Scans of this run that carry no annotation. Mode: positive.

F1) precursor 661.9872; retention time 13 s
m_z <- c(96.9188, 112.8945, 114.8918, 150.0128, 176.0260, 191.0385, 203.0515, 207.0178, 212.8395, 216.9190, 219.0230, 232.8973, 256.8185, 294.8658, 358.8938, 365.8887, 374.7503, 383.1396, 398.7438, 412.7196, 434.9205, 460.9672, 472.9040, 476.9443, 493.8035, 518.9285, 534.9039, 536.5663, 566.8665, 570.8683, 571.0651, 578.8798, 592.8597, 624.9434, 626.7953, 659.9901)
I <- c(16, 35, 16, 15, 15, 18, 90, 16, 14, 17, 22, 21, 25, 16, 14, 16, 15, 14, 16, 14, 13, 25, 14, 17, 16, 14, 35, 14, 14, 21, 16, 13, 18, 13, 19, 100)

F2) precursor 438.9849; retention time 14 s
m_z <- c(80.9479, 82.9453, 96.9284, 138.9012, 142.9005, 149.9911, 151.0207, 160.0603, 166.9775, 191.0347, 196.9831, 198.8640, 200.0398, 203.0665, 207.0167, 219.0160, 222.8837, 223.0074, 254.8173, 255.0290, 256.8238, 258.8209, 260.8241, 261.0104, 293.9946, 294.1001, 337.0398, 380.7834, 381.0218, 390.9822, 393.0079, 396.9911, 403.0093, 404.0112)
I <- c(21, 5, 2, 4, 4, 2, 2, 2, 3, 3, 3, 10, 2, 4, 9, 2, 3, 2, 3, 3, 7, 4, 4, 4, 2, 2, 5, 2, 18, 5, 2, 4, 100, 6)

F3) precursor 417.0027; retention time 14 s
m_z <- c(199.9875, 255.0346, 269.0468, 323.0189, 337.0359, 359.0450, 381.0249, 382.0291, 383.0311)
I <- c(7, 7, 3, 4, 5, 17, 100, 10, 2)

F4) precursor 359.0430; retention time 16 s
m_z <- c(126.9765, 132.0033, 160.0293, 164.9247, 165.0536, 178.0044, 180.8919, 180.9468, 182.0383, 182.0811, 199.9913, 204.0238, 214.0095, 225.8734, 226.0088, 230.1846, 239.0222, 241.0129, 244.0783, 244.8752, 255.0327, 257.0446, 269.0498, 270.0251, 271.0651, 272.0803, 283.0227, 287.0580, 296.0526, 299.1682, 301.0374, 315.0574, 316.0679, 340.0120, 356.2623, 359.0438)
I <- c(3, 2, 1, 1, 1, 2, 1, 1, 1, 1, 3, 2, 1, 1, 2, 1, 1, 1, 1, 1, 1, 4, 19, 1, 1, 1, 3, 3, 1, 1, 8, 4, 1, 1, 1, 100)

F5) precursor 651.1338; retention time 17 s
m_z <- c(203.0507, 269.0443, 315.0788, 316.0830, 337.0623, 355.0262, 359.0430, 360.0459, 361.0411, 403.0008, 438.9879, 651.1358)
I <- c(3, 4, 100, 15, 4, 2, 65, 10, 3, 4, 4, 34)

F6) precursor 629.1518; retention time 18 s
m_z <- c(315.0798, 337.0603, 338.0640, 629.1556)
I <- c(14, 100, 10, 5)

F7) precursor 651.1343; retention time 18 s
m_z <- c(203.0549, 219.0224, 255.0289, 315.0082, 315.0792, 316.0790, 317.0853, 337.0533, 359.0417, 360.0392, 361.0500, 381.0267, 403.0054, 438.9763, 460.9619, 651.1371)
I <- c(4, 2, 2, 2, 100, 8, 5, 4, 62, 5, 3, 3, 4, 3, 2, 28)

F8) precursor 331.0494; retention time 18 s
m_z <- c(84.9944, 96.9230, 109.9967, 124.0069, 125.1093, 133.0117, 135.0004, 150.9315, 161.0326, 165.0329, 169.0033, 172.0271, 183.0169, 183.0407, 192.0168, 203.0512, 204.0555, 208.0334, 208.0536, 209.0527, 212.0191, 222.9756, 225.0337, 225.0543, 243.0142, 243.0651, 245.0522, 261.0696, 269.0415, 271.0231, 287.0556, 288.0562, 305.0684, 306.0575, 329.0252, 331.0510)
I <- c(2, 2, 2, 2, 2, 4, 2, 2, 2, 2, 2, 2, 2, 2, 2, 7, 2, 2, 2, 2, 2, 2, 3, 6, 2, 9, 2, 3, 4, 2, 18, 3, 18, 2, 2, 100)

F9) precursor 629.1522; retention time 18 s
m_z <- c(279.0558, 315.0786, 316.0813, 337.0611, 338.0623, 629.1553)
I <- c(2, 17, 2, 100, 12, 10)

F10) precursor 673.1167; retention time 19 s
m_z <- c(135.0007, 203.0506, 219.0305, 226.0052, 254.8238, 280.0613, 294.0083, 315.0796, 316.0838, 317.0873, 323.0188, 331.0483, 333.0695, 336.7162, 336.8622, 337.0601, 338.0632, 359.0453, 375.0074, 375.9113, 376.0212, 377.0179, 381.0231, 386.0804, 396.9951, 404.0125, 418.9763, 454.9550, 455.9590, 456.9463, 457.9444, 494.9777, 509.0884, 559.8467, 578.9502, 673.1168)
I <- c(4, 4, 4, 3, 2, 3, 3, 54, 7, 3, 3, 4, 3, 3, 3, 70, 14, 12, 6, 3, 3, 5, 49, 3, 7, 5, 6, 9, 3, 3, 4, 4, 3, 3, 3, 100)

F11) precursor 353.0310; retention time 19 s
m_z <- c(94.9387, 110.0177, 126.9759, 138.0529, 144.9840, 166.9823, 182.9750, 191.0301, 195.0084, 212.9910, 222.9848, 236.9730, 247.0373, 263.0347, 273.0425, 273.1039, 278.2137, 283.0669, 290.9920, 291.0255, 293.2209, 295.0324, 296.8359, 309.0262, 310.9944, 317.0580, 327.0459, 353.0337)
I <- c(3, 3, 3, 4, 5, 4, 4, 3, 3, 3, 3, 4, 6, 6, 5, 4, 3, 5, 3, 5, 3, 12, 3, 7, 3, 3, 3, 100)

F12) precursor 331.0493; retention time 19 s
m_z <- c(98.9183, 126.0201, 156.0316, 163.0524, 169.0436, 182.9326, 184.0395, 189.0851, 198.0022, 200.0475, 207.0469, 213.0555, 219.0591, 225.0535, 227.0373, 242.9212, 243.0629, 243.1040, 252.9929, 255.9798, 257.0382, 258.9922, 269.0402, 270.0458, 285.0262, 287.0612, 287.1211, 288.0612, 289.0340, 291.1978, 292.9550, 305.0643, 307.0558, 324.9771, 329.0451, 331.0506)
I <- c(1, 3, 3, 2, 4, 2, 3, 2, 2, 3, 4, 2, 2, 10, 3, 2, 10, 2, 2, 2, 2, 3, 8, 2, 2, 4, 2, 7, 2, 2, 2, 13, 3, 1, 1, 100)

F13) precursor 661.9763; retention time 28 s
m_z <- c(155.0431, 211.8873, 228.0006, 290.9278, 315.0740, 330.9331, 332.9358, 360.0461, 375.0090, 387.0883, 396.9893, 412.9548, 424.8811, 428.6528, 486.9785, 511.0071, 520.9342, 527.0063, 530.7503, 532.8261, 554.9008, 559.9623, 570.8636, 574.8938, 583.8654, 587.9814, 588.1279, 591.9492, 594.0175, 616.8738, 622.0309, 636.8499, 659.9826)
I <- c(9, 15, 6, 8, 17, 7, 11, 8, 20, 11, 8, 7, 6, 10, 10, 6, 13, 6, 7, 11, 13, 5, 6, 9, 7, 7, 7, 6, 9, 7, 41, 6, 100)

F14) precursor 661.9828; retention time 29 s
m_z <- c(204.0508, 315.0733, 316.0641, 354.0247, 359.0523, 402.9826, 437.9000, 465.0003, 480.0731, 492.9188, 513.0271, 522.9562, 526.9987, 537.6700, 537.9836, 540.0006, 562.0958, 584.8577, 586.8181, 603.8508, 622.0101, 646.7390, 659.9844, 661.9798)
I <- c(7, 15, 8, 6, 6, 4, 5, 7, 4, 6, 5, 6, 5, 6, 6, 6, 6, 4, 4, 4, 5, 5, 100, 12)

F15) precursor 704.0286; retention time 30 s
m_z <- c(84.9114, 220.8925, 367.8787, 494.6855, 562.0146, 562.3898, 588.9895, 603.0392, 643.8246, 644.0128, 645.0074, 646.0176)
I <- c(5, 8, 4, 5, 5, 8, 4, 5, 4, 100, 20, 8)

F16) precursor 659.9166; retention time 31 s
m_z <- c(203.0497, 231.0333, 315.0744, 369.9977, 371.0387, 390.7683, 403.9987, 442.8925, 454.9508, 478.9973, 486.9536, 568.5357, 628.9096)
I <- c(100, 26, 89, 32, 42, 35, 23, 32, 27, 59, 32, 37, 26)

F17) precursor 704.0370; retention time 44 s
m_z <- c(304.9153, 426.8905, 519.2123, 523.9653, 529.9489, 534.8420, 602.0410, 639.9177, 644.0074, 645.0237, 646.0273)
I <- c(2, 2, 2, 2, 3, 4, 3, 4, 100, 24, 10)

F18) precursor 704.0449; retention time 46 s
m_z <- c(268.8949, 428.8500, 580.7051, 586.8132, 587.8881, 590.6794, 598.8239, 604.8159, 611.0301, 617.9747, 634.8286, 644.0105, 644.7814, 645.0128)
I <- c(3, 4, 2, 6, 3, 2, 2, 3, 2, 2, 3, 100, 2, 21)

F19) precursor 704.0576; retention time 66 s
m_z <- c(80.9477, 390.9700, 471.0764, 547.8231, 574.8344, 602.0104, 604.8573, 622.0226, 644.0132, 645.0157, 645.4730, 646.0050, 663.0898)
I <- c(3, 3, 3, 2, 2, 2, 3, 4, 100, 10, 3, 5, 3)

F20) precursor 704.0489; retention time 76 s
m_z <- c(84.9158, 180.0009, 249.0594, 317.9031, 322.9165, 376.0266, 432.6634, 463.9420, 473.9908, 546.8969, 556.9369, 582.0237, 608.7167, 613.9880, 614.7696, 625.0231, 632.0462, 642.6048, 644.0115, 645.0091, 646.0608, 648.4292)
I <- c(3, 5, 3, 3, 3, 2, 2, 3, 3, 2, 3, 2, 3, 2, 2, 2, 2, 4, 100, 27, 3, 3)

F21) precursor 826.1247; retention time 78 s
m_z <- c(103.0242, 188.0691, 199.8343, 204.9474, 205.0978, 205.1437, 207.0995, 208.1128, 249.0609, 300.7837, 385.0424, 416.1112, 417.0235, 436.4895, 445.8880, 455.8105, 504.8897, 522.7148, 539.4076, 539.9970, 543.8458, 558.0255, 600.8273, 606.9046, 620.7369, 622.0295, 623.0260, 625.2677, 643.9628, 644.0144, 693.3544, 710.8855, 712.8550, 722.9738, 751.3124, 755.9266)
I <- c(6, 21, 5, 6, 33, 5, 7, 3, 4, 4, 4, 7, 5, 7, 6, 4, 4, 5, 6, 3, 6, 5, 4, 6, 3, 100, 20, 7, 5, 11, 5, 3, 6, 5, 6, 5)

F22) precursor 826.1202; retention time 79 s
m_z <- c(118.0634, 188.0675, 190.0797, 205.0970, 249.0589, 332.9605, 455.9811, 459.9815, 470.1514, 475.9829, 542.8435, 558.0289, 602.0259, 616.8661, 621.9716, 622.0262, 622.2030, 623.0309, 624.0346, 625.0415, 644.0314, 645.0021, 668.9053, 709.9651, 718.3708, 728.8874, 738.7609, 743.1841, 754.4127, 780.1393, 783.0225, 794.8168)
I <- c(4, 24, 6, 18, 4, 4, 3, 3, 7, 3, 4, 3, 4, 5, 10, 100, 3, 19, 7, 5, 7, 3, 5, 5, 7, 4, 4, 5, 5, 3, 4, 4)

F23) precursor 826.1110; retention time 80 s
m_z <- c(83.0225, 118.0654, 132.9714, 146.0591, 170.0598, 188.0665, 205.0983, 206.0990, 207.0650, 227.9239, 267.9365, 290.9280, 393.9760, 394.9580, 431.0190, 455.9760, 474.0849, 509.1030, 532.9500, 540.0112, 549.6240, 558.0002, 619.9404, 621.9405, 622.0274, 623.0358, 624.0775, 644.0033, 644.0524, 674.7279, 702.0253, 706.8841, 711.1110, 736.7807, 750.9882, 758.0665)
I <- c(3, 3, 4, 6, 4, 16, 28, 9, 3, 4, 3, 3, 4, 4, 5, 3, 4, 4, 3, 5, 5, 3, 3, 4, 100, 23, 4, 7, 4, 3, 3, 4, 4, 4, 4, 4)

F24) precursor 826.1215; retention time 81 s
m_z <- c(83.0188, 121.9099, 140.0726, 170.0570, 176.0377, 183.7879, 188.0675, 189.0708, 205.0959, 205.8870, 207.0578, 249.0648, 413.9760, 438.0315, 452.9363, 477.9900, 544.0412, 544.0995, 558.0173, 584.8950, 622.0248, 622.1105, 623.0364, 643.9609, 644.0159, 674.6297, 699.7943, 707.1146, 710.9907, 783.9235)
I <- c(2, 3, 4, 3, 3, 2, 9, 6, 36, 4, 3, 3, 4, 5, 2, 6, 2, 3, 6, 3, 100, 2, 15, 3, 4, 2, 2, 3, 2, 3)

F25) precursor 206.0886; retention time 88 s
m_z <- c(118.0635, 132.0778, 144.0796, 146.0588, 147.0625, 159.0902, 170.0592, 188.0693, 189.0735)
I <- c(5, 2, 9, 28, 3, 7, 3, 100, 13)

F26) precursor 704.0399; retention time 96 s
m_z <- c(83.0214, 150.9790, 446.8199, 538.7885, 602.0502, 644.0102, 645.0125, 677.9893)
I <- c(2, 2, 2, 2, 3, 100, 13, 3)

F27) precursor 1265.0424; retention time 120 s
m_z <- c(268.9683, 510.8058, 584.6865, 644.0115, 645.0129, 646.0350, 882.1206, 886.7875, 889.7792, 999.7349, 1014.5000, 1076.8262, 1102.0751, 1102.5560, 1109.0175, 1122.4757, 1144.8020, 1158.6683, 1165.6611, 1194.8866)
I <- c(6, 10, 7, 100, 44, 9, 10, 7, 12, 8, 8, 7, 8, 5, 6, 9, 5, 7, 6, 5)

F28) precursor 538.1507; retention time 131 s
m_z <- c(151.1023, 165.0682, 168.0745, 169.1051, 195.0224, 198.0565, 199.0579, 320.8964, 331.0529, 341.0954, 342.1008, 362.9758, 364.0941, 372.8770, 392.9436, 416.9711, 432.9264, 436.8335, 436.9322, 440.9083, 449.4769, 482.2007, 497.0303, 505.4350, 520.1352, 538.1562)
I <- c(37, 10, 7, 7, 5, 100, 15, 5, 7, 13, 12, 6, 6, 10, 8, 5, 6, 10, 5, 5, 9, 5, 8, 8, 9, 9)

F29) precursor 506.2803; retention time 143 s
m_z <- c(116.0761, 126.0581, 147.0746, 159.0946, 173.1265, 233.0422, 260.9000, 264.1846, 288.2052, 301.6757, 303.0344, 304.8524, 314.6949, 323.7059, 332.3024, 343.1605, 354.1977, 369.2350, 379.1953, 385.2170, 387.2094, 401.2332, 401.2791, 416.2302, 429.7839, 462.5065, 471.5741, 473.7050, 473.9958, 484.5217, 487.2872, 488.2459, 488.3140, 497.2163, 501.7780, 506.2824)
I <- c(6, 8, 12, 7, 7, 5, 4, 4, 8, 5, 5, 5, 4, 11, 6, 5, 5, 5, 7, 6, 5, 5, 9, 5, 5, 6, 6, 6, 5, 5, 6, 5, 13, 6, 10, 100)

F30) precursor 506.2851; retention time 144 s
m_z <- c(80.9488, 99.0460, 110.0699, 129.1012, 136.0063, 147.0757, 156.1131, 158.0794, 159.0921, 175.1190, 216.1357, 228.0948, 280.1783, 289.1954, 322.9918, 362.2350, 364.8896, 365.9322, 406.2212, 410.2210, 412.2515, 422.4621, 430.2230, 449.9217, 450.3791, 459.0111, 459.2305, 464.9773, 488.3233, 488.9373, 501.5164, 501.7703, 502.2748, 506.2834)
I <- c(19, 22, 19, 58, 28, 24, 19, 19, 100, 27, 32, 24, 22, 20, 26, 28, 18, 18, 23, 23, 21, 19, 24, 21, 25, 30, 29, 18, 46, 20, 30, 34, 27, 79)

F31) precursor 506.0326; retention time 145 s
m_z <- c(129.1010, 160.0762, 164.0900, 172.0814, 173.1273, 175.1150, 202.1121, 211.1418, 270.8963, 282.8487, 316.1287, 320.9002, 340.7209, 344.8448, 354.2097, 368.9033, 380.8713, 384.9769, 403.9085, 424.9273, 427.8979, 436.8755, 447.5028, 451.7719, 459.2397, 466.8883, 470.2413, 489.3307, 501.5431, 503.5940, 506.0312)
I <- c(29, 16, 14, 11, 11, 8, 11, 12, 8, 7, 7, 8, 9, 7, 19, 11, 7, 10, 17, 10, 8, 9, 11, 19, 14, 8, 18, 29, 23, 14, 100)

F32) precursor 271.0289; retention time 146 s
m_z <- c(80.0502, 92.0478, 108.0432, 109.0487, 133.8344, 156.0120, 157.0080)
I <- c(5, 5, 13, 7, 7, 100, 17)

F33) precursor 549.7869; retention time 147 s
m_z <- c(110.0695, 111.0753, 130.0972, 138.0626, 155.0907, 166.0566, 183.1126, 198.0985, 199.0929, 199.1794, 200.1772, 224.1077, 251.1133, 260.9147, 270.1023, 292.9635, 296.1523, 298.8524, 307.1198, 316.1309, 324.1433, 325.1398, 376.1475, 389.1692, 390.1418, 401.2354, 435.1824, 455.0210, 461.2322, 471.2305, 493.0025, 514.9628, 517.1736, 537.7858, 549.7883)
I <- c(23, 5, 4, 3, 2, 3, 4, 2, 2, 3, 3, 3, 4, 2, 4, 3, 7, 3, 3, 3, 13, 3, 5, 2, 5, 2, 5, 4, 2, 4, 2, 2, 3, 4, 100)

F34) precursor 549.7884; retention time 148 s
m_z <- c(110.0700, 131.0804, 137.0842, 158.0855, 159.0326, 159.0896, 175.1183, 186.0867, 195.0041, 246.1036, 271.1603, 271.1885, 290.1365, 296.1467, 297.1606, 300.1709, 306.0903, 316.1791, 317.2224, 324.1438, 338.9374, 372.9552, 395.2303, 399.1812, 406.6756, 419.2476, 435.1761, 435.2035, 470.2262, 470.3019, 471.2904, 472.7375, 517.0371, 540.7872, 541.0215, 549.7879)
I <- c(20, 2, 2, 2, 2, 4, 7, 2, 2, 6, 2, 3, 2, 13, 3, 2, 2, 2, 3, 9, 2, 2, 2, 2, 3, 2, 3, 2, 2, 4, 2, 3, 3, 2, 3, 100)

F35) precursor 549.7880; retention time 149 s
m_z <- c(110.0707, 111.0639, 130.0946, 138.0687, 140.0158, 141.0636, 175.1204, 237.0865, 271.1654, 278.8894, 288.8788, 294.9818, 296.1467, 297.1467, 316.1292, 324.1406, 357.1501, 365.7287, 385.1475, 390.1335, 402.2932, 424.1407, 433.2014, 437.2578, 452.2091, 453.2708, 460.2254, 464.8259, 469.7727, 478.1297, 493.8795, 511.3394, 512.2206, 516.1960, 532.1963, 549.7865)
I <- c(26, 5, 8, 12, 4, 5, 11, 4, 5, 6, 5, 5, 15, 11, 6, 16, 6, 8, 5, 5, 6, 5, 6, 7, 6, 7, 4, 7, 10, 4, 4, 6, 4, 4, 4, 100)

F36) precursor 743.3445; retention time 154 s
m_z <- c(182.0759, 217.1119, 227.0959, 240.1351, 263.1419, 314.6727, 328.1508, 382.1724, 393.1133, 461.7623, 471.1270, 512.8125, 518.9718, 549.2424, 578.8090, 582.7349, 594.7279, 598.7781, 608.2760, 615.5203, 620.8594, 628.3272, 634.1671, 652.8329, 653.3446, 655.2966, 661.1006, 680.3524, 680.8542, 686.6443, 688.0057, 688.2681, 715.9385, 731.9699, 738.3387, 743.3489)
I <- c(27, 22, 30, 26, 34, 27, 25, 35, 31, 27, 31, 28, 27, 24, 24, 30, 34, 25, 27, 31, 26, 23, 23, 58, 26, 27, 27, 44, 26, 26, 24, 26, 25, 25, 48, 100)

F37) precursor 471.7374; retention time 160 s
m_z <- c(80.9463, 82.9455, 86.0965, 110.0741, 132.1008, 133.0981, 138.0603, 165.0812, 173.1241, 185.0554, 201.1199, 245.1857, 272.1438, 279.1278, 288.1444, 288.9243, 292.1313, 296.1547, 297.1463, 306.1286, 308.1172, 316.1268, 324.1420, 327.1512, 341.1581, 349.6600, 350.8728, 383.1909, 383.7003, 384.2111, 385.1653, 406.1880, 430.1068, 446.1866, 453.1812, 454.1907)
I <- c(10, 7, 100, 6, 74, 8, 8, 7, 13, 8, 15, 35, 7, 8, 8, 7, 9, 6, 10, 10, 6, 6, 22, 12, 12, 8, 11, 7, 7, 9, 6, 7, 6, 9, 20, 7)

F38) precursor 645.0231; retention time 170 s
m_z <- c(83.0196, 96.9231, 253.0956, 299.0969, 308.9861, 357.2060, 375.9869, 384.8405, 411.0573, 422.7587, 422.8184, 472.4562, 480.2149, 494.7483, 524.9116, 527.8042, 531.7114, 538.8460, 598.8793, 604.9176, 643.0286, 645.0166)
I <- c(34, 22, 32, 24, 30, 41, 25, 23, 21, 29, 29, 29, 16, 14, 30, 15, 14, 31, 16, 43, 18, 100)

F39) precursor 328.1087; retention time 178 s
m_z <- c(89.0584, 137.0094, 149.0694, 183.9420, 185.0571, 190.0770, 194.0922, 197.0777, 205.1034, 213.0722, 242.9984, 254.1072, 273.1403, 280.1154, 286.8713, 295.1311, 297.1327, 298.0017, 313.0858, 328.1097)
I <- c(6, 9, 5, 5, 6, 4, 7, 4, 4, 4, 4, 6, 8, 8, 6, 10, 7, 6, 15, 100)

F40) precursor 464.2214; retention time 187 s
m_z <- c(122.0239, 203.0755, 213.1668, 220.9107, 252.8940, 258.9450, 262.9281, 268.1823, 271.2057, 280.9527, 281.9857, 288.1394, 297.1249, 303.1222, 310.9069, 330.1586, 332.1707, 348.9717, 363.0821, 366.9615, 390.8968, 408.6507, 414.1722, 464.2159)
I <- c(17, 11, 7, 8, 9, 10, 13, 9, 8, 10, 6, 7, 9, 7, 7, 13, 9, 6, 8, 10, 13, 14, 5, 100)

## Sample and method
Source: Homo sapiens
MS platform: maXis
Project: DrugMetabolism
Repository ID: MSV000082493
